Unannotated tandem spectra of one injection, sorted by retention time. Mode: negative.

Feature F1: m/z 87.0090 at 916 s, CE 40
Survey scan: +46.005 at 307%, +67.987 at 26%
m/z (Th) | intensity
50.1012 | 196
50.7715 | 164
50.9300 | 173
87.0091 | 999

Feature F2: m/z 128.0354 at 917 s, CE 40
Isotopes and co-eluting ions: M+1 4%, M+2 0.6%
m/z (Th) | intensity
85.0297 | 17
128.0356 | 999

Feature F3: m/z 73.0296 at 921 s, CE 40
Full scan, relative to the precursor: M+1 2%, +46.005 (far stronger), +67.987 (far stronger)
m/z (Th) | intensity
57.4025 | 999

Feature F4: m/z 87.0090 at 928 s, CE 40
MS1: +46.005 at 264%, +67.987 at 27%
m/z (Th) | intensity
54.8947 | 240
57.3203 | 269
59.6676 | 219
62.2562 | 267
62.3246 | 256
64.1324 | 253
66.2388 | 257
74.6362 | 300
87.0091 | 999

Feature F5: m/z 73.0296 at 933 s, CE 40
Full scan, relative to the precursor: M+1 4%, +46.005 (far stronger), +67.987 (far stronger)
m/z (Th) | intensity
56.9804 | 33
73.0297 | 999

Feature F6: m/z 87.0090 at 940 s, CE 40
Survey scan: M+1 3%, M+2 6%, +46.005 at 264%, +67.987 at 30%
m/z (Th) | intensity
51.7336 | 201
53.0618 | 173
53.4077 | 175
67.9029 | 205
72.7480 | 234
87.0091 | 999

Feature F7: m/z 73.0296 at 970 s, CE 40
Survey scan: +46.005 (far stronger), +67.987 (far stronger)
m/z (Th) | intensity
60.4423 | 25
73.0297 | 999

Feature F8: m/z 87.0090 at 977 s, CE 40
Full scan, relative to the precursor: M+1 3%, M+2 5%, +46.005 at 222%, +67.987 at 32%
m/z (Th) | intensity
50.9715 | 181
87.0091 | 999

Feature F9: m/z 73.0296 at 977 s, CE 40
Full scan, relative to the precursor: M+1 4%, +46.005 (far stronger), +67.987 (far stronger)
m/z (Th) | intensity
54.7273 | 999

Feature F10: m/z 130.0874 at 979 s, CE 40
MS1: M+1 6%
m/z (Th) | intensity
88.0407 | 33
130.0876 | 999

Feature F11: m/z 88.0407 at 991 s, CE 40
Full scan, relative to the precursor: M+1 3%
m/z (Th) | intensity
75.6568 | 10
88.0407 | 999

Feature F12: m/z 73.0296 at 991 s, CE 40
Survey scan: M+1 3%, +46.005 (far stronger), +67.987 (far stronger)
m/z (Th) | intensity
60.2347 | 999

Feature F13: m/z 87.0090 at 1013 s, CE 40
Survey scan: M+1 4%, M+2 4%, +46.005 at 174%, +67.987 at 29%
m/z (Th) | intensity
52.3085 | 264
56.0006 | 227
56.0305 | 243
70.5668 | 248
87.0091 | 999

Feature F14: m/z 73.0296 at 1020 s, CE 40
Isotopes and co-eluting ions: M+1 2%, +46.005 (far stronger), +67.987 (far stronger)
m/z (Th) | intensity
71.1922 | 36
73.0297 | 999

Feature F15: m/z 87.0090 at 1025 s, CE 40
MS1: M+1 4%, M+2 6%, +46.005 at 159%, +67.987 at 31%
m/z (Th) | intensity
50.1310 | 203
58.1629 | 210
64.9673 | 246
66.5679 | 233
84.6347 | 222
87.0089 | 999

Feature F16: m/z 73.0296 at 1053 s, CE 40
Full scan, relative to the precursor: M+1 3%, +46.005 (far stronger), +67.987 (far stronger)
m/z (Th) | intensity
59.2788 | 999

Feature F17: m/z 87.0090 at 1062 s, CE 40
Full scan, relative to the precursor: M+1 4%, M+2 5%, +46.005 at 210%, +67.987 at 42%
m/z (Th) | intensity
50.2778 | 300
51.9705 | 245
60.5345 | 231
74.6295 | 269
76.1793 | 275
84.8219 | 281
87.0090 | 999

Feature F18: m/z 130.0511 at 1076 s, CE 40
m/z (Th) | intensity
88.0408 | 999
130.0503 | 218

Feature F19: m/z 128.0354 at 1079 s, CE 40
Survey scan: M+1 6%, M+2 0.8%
m/z (Th) | intensity
84.0459 | 19
128.0355 | 999

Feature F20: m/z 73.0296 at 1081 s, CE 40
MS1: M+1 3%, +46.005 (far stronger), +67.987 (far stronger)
m/z (Th) | intensity
53.0248 | 28
73.0298 | 999

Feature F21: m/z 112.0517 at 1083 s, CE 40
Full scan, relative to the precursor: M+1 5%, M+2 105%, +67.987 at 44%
m/z (Th) | intensity
68.9960 | 92
112.0518 | 999

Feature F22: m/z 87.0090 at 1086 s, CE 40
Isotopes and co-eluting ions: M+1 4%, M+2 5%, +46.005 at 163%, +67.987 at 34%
m/z (Th) | intensity
65.4499 | 236
69.3842 | 256
72.5238 | 226
84.9035 | 218
87.0090 | 999

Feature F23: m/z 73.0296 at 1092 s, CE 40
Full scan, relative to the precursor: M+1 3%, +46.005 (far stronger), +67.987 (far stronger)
m/z (Th) | intensity
71.1922 | 999

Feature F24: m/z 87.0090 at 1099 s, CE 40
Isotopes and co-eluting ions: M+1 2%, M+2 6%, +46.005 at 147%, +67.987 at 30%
m/z (Th) | intensity
53.8897 | 157
87.0091 | 999

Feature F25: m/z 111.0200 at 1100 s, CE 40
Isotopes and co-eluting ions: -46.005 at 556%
m/z (Th) | intensity
80.1127 | 63
111.0201 | 999

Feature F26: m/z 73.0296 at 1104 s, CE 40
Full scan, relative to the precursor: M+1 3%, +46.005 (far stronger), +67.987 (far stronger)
m/z (Th) | intensity
71.4786 | 999

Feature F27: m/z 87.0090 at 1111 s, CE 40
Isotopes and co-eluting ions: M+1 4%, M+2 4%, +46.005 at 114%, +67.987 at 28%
m/z (Th) | intensity
74.5925 | 167
84.0308 | 164
87.0088 | 999

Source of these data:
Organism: Mus musculus
MS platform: Thermo Q Exactive Plus Orbitrap
Treatment: untreated
Material: bone marrow-derived macrophages
Genotype: ApoE knockout
Sample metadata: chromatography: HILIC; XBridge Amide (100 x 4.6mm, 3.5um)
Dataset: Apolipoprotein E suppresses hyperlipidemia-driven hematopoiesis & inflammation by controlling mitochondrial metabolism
